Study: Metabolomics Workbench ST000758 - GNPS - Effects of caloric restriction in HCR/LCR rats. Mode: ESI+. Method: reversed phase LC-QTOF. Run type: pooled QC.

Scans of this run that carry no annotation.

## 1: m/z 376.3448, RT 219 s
     mass         I
===================
 267.2662        24
 316.3165         6
 341.3056       100
 359.3149        51
 376.3416        11

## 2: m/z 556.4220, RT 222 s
     mass         I
===================
 133.0626         2
 175.0137         2
 177.0910        49
 356.0747         2
 357.0661         8
 371.1857         2
 371.2116        10
 373.0984         5
 386.3055         2
 405.1988         6
 496.2283         3
 554.6575         4
 556.4243       100

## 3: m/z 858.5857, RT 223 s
     mass         I
===================
 184.0733        12
 648.4291         1
 740.4905         2
 822.5632         8
 840.5758        27
 858.5818       100

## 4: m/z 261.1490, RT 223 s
     mass         I
===================
  98.9747       100
  99.9773        24
 140.0018        17
 141.0072        31
 158.9994        39
 159.0503        28
 160.0022        15
 160.0425         9
 178.0114        10
 200.9652         7
 201.0590        31
 226.1710        15

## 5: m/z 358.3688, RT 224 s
     mass         I
===================
  88.0789         1
 229.0379         2
 247.0490         1
 256.9654         5
 274.9723         2
 298.3094        14
 340.3585         6
 341.0941        28
 358.3657       100

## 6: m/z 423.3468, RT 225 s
     mass         I
===================
  88.1122         2
 149.0217         7
 149.0372         1
 154.9371         2
 172.9434         3
 198.9763         1
 214.9414         2
 214.9507         3
 214.9848         2
 257.0401         3
 275.0179         2
 277.0075         6
 365.3194         3
 365.3440         5
 405.3401         9
 423.3469       100

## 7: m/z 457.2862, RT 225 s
     mass         I
===================
 155.0326         9
 173.0422        10
 285.1772         7
 289.0962         8
 303.1840         5
 323.2229        43
 337.2389        19
 341.2314        22
 345.1734        10
 355.2385        11
 397.2876       100
 401.2251        51
 415.3045        22
 457.2831        94

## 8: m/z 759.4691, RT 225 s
     mass         I
===================
 184.0733        10
 217.1586        10
 219.1740        39
 306.1058         8
 369.2425         2
 401.1838         5
 401.2013        10
 401.3494         2
 468.2086        11
 524.2755        32
 630.3318         4
 686.3707         2
 686.3912         8
 742.4172         2
 759.4698       100

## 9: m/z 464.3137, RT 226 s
     mass         I
===================
  74.1003        12
 181.0260        12
 423.3250        70
 441.3339         4
 447.2850       100
 447.3429         8
 464.3115        36

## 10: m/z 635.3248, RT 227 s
     mass         I
===================
 167.0345         2
 219.1703         4
 283.1164         3
 305.0405         3
 335.1670         2
 361.0984         2
 370.3555        16
 434.7632         2
 467.1250         3
 467.1461         5
 519.1223         4
 523.1919        14
 523.2261         6
 539.4329         3
 575.3431         6
 579.2623        31
 635.3264       100

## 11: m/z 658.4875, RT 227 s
     mass         I
===================
 133.0644         2
 177.0908        23
 369.3523         3
 369.3735         3
 383.3506         2
 459.2525         2
 459.2727         1
 479.3413         1
 536.1876         1
 555.2719         1
 641.3916         1
 658.4909       100

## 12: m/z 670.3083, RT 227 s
     mass         I
===================
 541.1594        18
 597.2281        36
 653.2816       100
 653.3563        10
 670.3065        23
